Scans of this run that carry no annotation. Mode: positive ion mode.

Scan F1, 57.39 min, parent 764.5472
**strong** 184.1336 378.3481 666.5945
**medium** 173.1609 339.3569 376.1367 404.2213 415.3839 483.5656 500.4055 513.5128 644.5124 707.9166 741.1604 746.6281 747.4575
**weak** 387.4159 404.9546 478.4041 582.6372 602.8674 705.7773 721.3741 723.2667

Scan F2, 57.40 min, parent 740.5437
**strong** 146.9796 279.2644 681.4726
**medium** 95.0843 535.5009 557.4822
**weak** 93.0687 97.0636 97.1000 107.0841 109.0998 119.0841 121.0995 123.1151 135.1149 149.1302 184.0706 239.2335 257.2436 261.2541 280.2961 281.2993 361.2679 362.2720 363.2747 378.2706 379.2751 740.5490

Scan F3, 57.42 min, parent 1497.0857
**strong** 720.6392 721.6346 722.6120 775.7256 776.6567 1497.0767
**medium** 719.5619 734.8306 735.7147 746.6241 761.6176 774.7074 777.7053 969.6742 1130.9529
**weak** 706.5265 718.6002 736.7177 744.7500 749.6709 789.0132 790.1221 791.6696 904.7355 958.7526 959.7280 1112.0334 1131.8677

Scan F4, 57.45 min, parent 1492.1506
**strong** 718.6541 774.6469
**medium** 720.6893 721.6628 732.6345 744.6902 745.6534 746.6996 747.6885 748.7077 760.7426 770.6586 771.6869 772.7382 773.8333 788.7502 957.7610
**weak** 719.7133 733.6681 734.7998 758.7888 759.6810 775.5054 785.7434 786.7805 901.7827 1432.2092 1433.1920

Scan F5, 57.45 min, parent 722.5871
**strong** 184.0707
**medium** 185.0742 186.0749
**weak** 104.1057 124.9980

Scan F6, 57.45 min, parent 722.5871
**strong** 184.0402
**medium** 185.0794 599.6439
**weak** 186.0397 284.1426 408.2910 436.1884 471.4653 483.6592 558.3037 576.6969 597.2804 598.6031 603.6890 625.7828 689.7350

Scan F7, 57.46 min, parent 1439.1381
**strong** 718.6332 719.6562 720.6497 721.6785
**medium** 732.6071 734.6741 901.7817
**weak** 733.6565 735.7183 804.7400 842.6554 844.9111 903.0060 903.7793 904.8090 1379.2257 1380.1096

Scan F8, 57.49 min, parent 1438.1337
**strong** 718.5966 719.5987 720.6127
**medium** 732.6331 734.6284 901.6361
**weak** 478.3763 721.7389 733.6193 805.6938 902.6478 903.7069 1378.1444 1379.1855

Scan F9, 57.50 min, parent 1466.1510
**strong** 720.6716 721.6531 744.6719 745.6644 746.6441
**medium** 719.7271 722.6579 734.6733 735.6587 758.6528 759.6700 928.7516
**weak** 718.6598 733.6891 736.6143 747.6874 748.6509 760.6578 761.7171 830.8373 903.7367 904.6654 905.7145 927.6949 929.6609 930.5616 1406.1868 1407.1926

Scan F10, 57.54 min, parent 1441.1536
**strong** 720.6508 721.6347
**medium** 719.7120 734.6604 903.6981
**weak** 718.6489 722.6434 723.7052 733.7726 735.6744 736.6755 805.8201 902.8705 904.6680 1381.1926 1382.2728

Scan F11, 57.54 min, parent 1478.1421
**strong** 718.6041 720.6022 732.6344 733.5936 734.6598 744.6052 758.6593 759.6704 760.6261
**medium** 719.6129 745.6229 746.6682 772.6676 774.7505 1419.2030
**weak** 721.6470 747.6768 748.6650 756.7211 757.7733 901.6873 902.6630 903.8171 917.6394 941.7094 942.8551 943.6786 1418.1782

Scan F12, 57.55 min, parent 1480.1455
**strong** 720.6608 759.6677 760.6417
**medium** 718.6559 719.6204 721.6236 734.7297 735.7252 744.6730 745.6611 758.6532 761.6674 774.6759 943.7083 1420.2488
**weak** 478.3767 732.7230 733.6283 746.6658 762.6783 772.6791 773.7179 775.6827 903.7284 942.0753 942.7744 944.8160 1421.2157

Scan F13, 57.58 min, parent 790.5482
**strong** 184.0705
**medium** 185.0741 186.0748 649.5076
**weak** 119.9775 120.9639 124.9987 146.9792 164.0060 187.0797 368.7680 372.8996 387.2826 493.7989 605.5376 627.5230

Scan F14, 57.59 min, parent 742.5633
**strong** 537.5159 683.4882
**medium** 146.9797 184.0706 559.4976 742.5607
**weak** 536.5043 682.4744

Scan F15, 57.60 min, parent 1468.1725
**strong** 720.6540 721.6459 722.6309 746.6825 747.6550 748.6548
**medium** 723.5983 735.6703 736.7242 745.7014 760.6661 761.7307 762.7975 930.7439 1409.2123
**weak** 719.6003 724.5981 734.6293 737.8553 744.6332 758.8904 832.7328 903.8262 904.7139 905.7296 929.7023 931.6273 1408.3892

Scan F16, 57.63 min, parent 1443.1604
**strong** 720.6467 721.6430 722.6450
**medium** 723.7041 734.7345 735.7814 736.6412 905.7327
**weak** 737.7568 807.9208 845.7339 903.8171 904.7910 906.8475 1383.2054 1384.2181

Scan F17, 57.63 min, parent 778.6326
**strong** 184.0703 186.0747
**medium** 185.0740
**weak** 98.9838 187.0784 202.1429 540.0515

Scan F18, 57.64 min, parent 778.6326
**strong** 389.4305 390.3675 593.5575 637.6328 719.6259 760.6426
**medium** 184.0581 185.0671 185.9466 283.2897 387.1589 388.2716 391.3932 392.3350 393.3348 523.4039 525.4951 561.2374 563.5187 632.7015 652.7046 749.6331
**weak** 353.3746 416.1944 480.2401 497.3087 624.5399 661.5914

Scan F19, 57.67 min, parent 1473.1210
**strong** 1112.2008 1113.0349
**medium** 539.4971 740.0032 748.5013 749.6958 751.0831 751.7283 762.7648 767.5198 907.5929 1204.4125
**weak** 537.5199 703.6548 720.6497 722.3868 723.7156 724.6653 735.5466 742.7155 747.8755 763.7375 764.6931 934.8916 1243.3778 1286.1467 1413.4050 1424.1345

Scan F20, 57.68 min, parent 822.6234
**strong** 184.0603 763.5844
**medium** 537.3738 542.0852 570.3499 639.6382 764.3511
**weak** 283.3516 508.7189 538.6599 571.2798 640.3859 681.8262 686.7313 727.3176 738.8195 744.6626 762.6154 780.3890 804.7220

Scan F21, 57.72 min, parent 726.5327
**strong** 364.2672 627.8155
**medium** 266.2974 271.2869 602.6836 667.8301
**weak** 290.8074 575.6597

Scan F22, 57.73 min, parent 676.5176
**strong** 364.1938 658.5850
**medium** 268.8111 368.3115 473.3234 582.6122
**weak** 645.4099

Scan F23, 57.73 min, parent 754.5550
**strong** 389.2992 390.3025 391.3055
**medium** 95.0842 121.0993 266.2798 267.2834 364.2565 365.2595 366.2628
**weak** 91.0531 93.0686 94.0720 96.0878 105.0684 107.0841 109.0998 119.0841 120.9641 122.1021 131.0835 133.0991 135.1146 136.1172 164.0061 184.0702 268.2869 464.3438

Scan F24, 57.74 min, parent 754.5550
**strong** 365.4039 389.7081 390.3833 695.5592 724.5901 735.6527
**medium** 268.9277 357.7269 364.3463 399.8611 464.3926 491.4335 537.5695 613.5410 714.9589
**weak** 135.9397 183.9433

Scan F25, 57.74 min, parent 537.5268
**strong** 282.2751
**medium** 281.2916 299.3017
**weak** 149.0427 254.2444 300.0573 310.3060

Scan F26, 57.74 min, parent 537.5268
**strong** 155.0908 169.1761 225.1876 297.2418
**medium** 141.1147 165.1624 183.2168 299.3734 535.1330
**weak** 127.0837 137.0591 221.2167 314.2993 347.9129 440.3372 519.5621

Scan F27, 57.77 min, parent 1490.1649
**strong** 744.6072 746.6271
**medium** 720.6254 745.6628 758.6277 760.6466 770.6459 927.6884
**weak** 719.5812 734.6243 747.6456 759.6659 769.6703 771.6046 784.6912 829.7500 831.2908 903.6692 928.7582 929.6760 953.7767 1430.5106 1431.2396

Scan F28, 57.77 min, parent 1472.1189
**strong** 721.6023 722.6464 723.7236 724.5988 747.6909 748.6017 749.7997 750.9769 762.6425 1113.0710
**medium** 719.8457 726.7224 732.7526 735.6559 736.2847 738.7964 745.4666 746.8120 751.7501 761.7494 763.8965 764.8846 809.6877 905.5316 906.5483 932.8549 933.7783 935.2443

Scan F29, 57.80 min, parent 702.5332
**strong** 339.2845
**medium** 313.2693 364.2562
**weak** 95.0843 97.0999 109.0998 111.1153 121.0995 123.1152 135.1150 149.1303 247.2381 265.2488 266.2803 292.2959 311.2540 390.2718

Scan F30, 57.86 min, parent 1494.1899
**strong** 746.6756 747.6445
**medium** 748.6367 760.6376 761.6600 930.7250
**weak** 749.7858 762.6713 831.7257 832.7821 871.6844 929.6719 931.8185 1434.1453 1435.1805

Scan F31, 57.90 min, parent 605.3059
**strong** 271.2018 279.1105 335.1725 605.3063
**medium** 159.0781 193.0384 213.1606 215.1398 223.0485 241.0589 243.1709 297.1207 343.0812
**weak** 95.0844 121.0995 147.1147 197.1294 205.0382 215.0805 225.0641 281.1260 353.1827 361.0917 399.1425 417.1530 437.1206 493.1834 549.2439

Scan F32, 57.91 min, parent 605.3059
**strong** 247.2708 263.3012 266.3302 267.2570 319.3109 320.3111 321.2668 335.2632 341.3390 342.3563 530.6617 531.6556
**medium** 149.1380 151.1086 161.1258 165.1898 174.0946 177.1771 201.2143 221.2264 223.1233 237.2750 264.3304 279.1818 302.2018 339.3375 353.1635 586.6539

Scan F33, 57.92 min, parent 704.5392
**strong** 184.0705 339.2843 340.2878 341.2910
**medium** 314.2723 364.2561 365.2597 366.2628
**weak** 95.0842 97.0999 109.1003 121.0996 124.9977 135.1148 185.0742 266.2784 267.2828 268.2821 313.2688 315.2756 391.2749 439.2925 686.5286

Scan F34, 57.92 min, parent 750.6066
**strong** 184.0706 185.0742 186.0748
**medium** 187.0785
**weak** 104.1055 124.9980 127.0023 188.0795

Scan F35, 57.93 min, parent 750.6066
**strong** 184.0480 185.0686
**medium** 186.0073 187.0443
**weak** 148.9327 187.9779 289.3532 359.2457 361.3485 363.6759 364.3524 366.4233 387.4375 390.2050 563.7141 564.9705 605.4593 609.6580 708.5880 729.2607 732.6781

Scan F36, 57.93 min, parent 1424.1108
**strong** 1399.5323
**medium** 426.7693 510.8718 673.9866 682.7692 683.3787 915.4915 978.5996 1007.0691 1029.8595 1182.7609 1406.0959
**weak** 381.0316

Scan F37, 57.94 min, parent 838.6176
**strong** 184.2315 447.3436 532.6223 779.5454
**medium** 198.1508 289.0056 526.4256 527.2826 616.9318 690.1971 751.5366
**weak** 280.0226

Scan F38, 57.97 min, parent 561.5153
**strong** 95.0844 109.0998 121.0995 135.1151 279.2646
**medium** 93.0687 97.0637 97.1000 107.0842 111.1152 123.1154 149.1307 561.5193
**weak** 104.0565 111.0793 119.0833 133.1006 137.1306 151.1459 163.0999 163.1471 163.1655 235.2049 247.2409 265.2513 322.9470 389.8418 543.5034

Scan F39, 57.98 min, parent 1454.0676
**strong** 720.7720 734.6917
**medium** 706.7955 707.7517 732.6768 735.5590 746.5941 747.7349 748.7685 753.4703 903.8115 917.7186 918.7288 1395.2489 1396.3698
**weak** 708.5569 719.6049 721.7404 722.8198 733.6936 761.6322 805.8217 819.6714 868.5953 905.8284 929.9921 1381.4935 1410.0192

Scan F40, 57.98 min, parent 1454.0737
**strong** 706.6450 707.6395 720.6300 721.7207 732.5865 733.7268 746.7380 747.6249
**medium** 718.7307 722.6040 734.5720 735.5414 752.4747 886.8890 889.1189 904.3776 915.8909 930.8477 1156.0632 1451.3545
**weak** 441.1633 691.5093 761.8759 762.6936 877.8904 1193.4386 1306.4935 1394.1000

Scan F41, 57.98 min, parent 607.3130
**strong** 279.1105 280.1139 281.1164 607.3125
**medium** 223.0484 224.0518 297.1208 298.1239 299.1260 344.0847 495.1888
**weak** 147.1146 148.1182 225.0523 241.0590 242.0622 272.2047 335.1725 336.1761 337.1787 343.0807 345.0876 362.0966 363.0961 419.1593 439.1272 494.1850 551.2524

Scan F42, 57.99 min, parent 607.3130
**strong** 279.1075 280.0556 281.1529 297.0479 335.2569 336.1940 494.2464 495.1705 551.2576
**medium** 216.0824 223.0538 224.0172 241.0944 242.0663 243.0535 272.1124 298.1448 299.1386 337.1826 343.0467 344.1322 353.2168 354.3757 355.3042 401.1404 438.3483 439.3133 550.3205

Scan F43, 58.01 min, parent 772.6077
**strong** 184.1054
**medium** 185.0833
**weak** 332.0744 505.4956 546.9747 589.6052 729.6426

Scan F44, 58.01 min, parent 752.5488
**strong** 364.2737 389.3026
**medium** 390.2973 734.6361
**weak** 361.3553 392.3169 611.6715

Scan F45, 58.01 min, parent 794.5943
**strong** 184.0683 735.6505
**medium** 734.7102
**weak** 380.2361 450.2778 472.0123 526.5231 589.5327 614.7404 681.2251 731.8873 736.7881

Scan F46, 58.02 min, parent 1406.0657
**strong** 364.3198 702.5686 703.6054 704.5337 1153.4305
**medium** 339.4115 365.0739 366.4245 684.6381 802.3951 877.1786 925.9539 933.2347 1097.5435 1154.9659 1255.9718
**weak** 912.5201 914.3376 1170.2855 1227.2306

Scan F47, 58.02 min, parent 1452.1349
**strong** 706.6157 720.6699 732.4999 746.9271
**medium** 692.5338 889.6429 1393.0778
**weak** 393.1314 401.1972 412.1988 527.2714 547.8962 557.4882 722.0934 830.7875 899.4832 929.6158 1275.7574 1370.4946 1413.4452 1437.1968

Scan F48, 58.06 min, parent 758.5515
**strong** 184.0705 294.3114
**weak** 124.9985 296.3267 448.3081 617.5425

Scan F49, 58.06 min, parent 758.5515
**strong** 294.2949
**medium** 184.1008 295.2042 617.5573
**weak** 296.2790 332.3896 430.3087 448.4211 491.1918 604.6876 618.4368 622.4948 715.5674

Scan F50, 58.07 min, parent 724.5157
**strong** 164.0060 184.0705 681.4724
**medium** 120.9644 185.0742 186.0748 279.2644 386.2377 441.2313 561.5153 583.4965 724.5140
**weak** 95.0843 97.0637 97.0998 109.0997 121.0996 123.1153 135.1151 145.9956 187.0780 261.2545 265.2484 339.2841 361.2690 417.2314 459.2428 601.5062

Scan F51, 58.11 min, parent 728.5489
**strong** 339.3223 390.2964 587.5870 709.6279 710.4839
**medium** 279.0500 357.6610
**weak** 445.8783 640.6605

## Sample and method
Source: Homo sapiens
Mass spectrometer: LTQ Orbitrap Velos
This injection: treatment: pandemic H1N1 influenza virus (Cal04); time: 24 h; strain: Calu-3; method: lipidomics LC-MS/MS, positive mode, C18 column, LTQ Orbitrap Velos; extract: MPLEx chloroform/methanol, organic phase (lipids); material: cultured lung cells, lipid extract
Study: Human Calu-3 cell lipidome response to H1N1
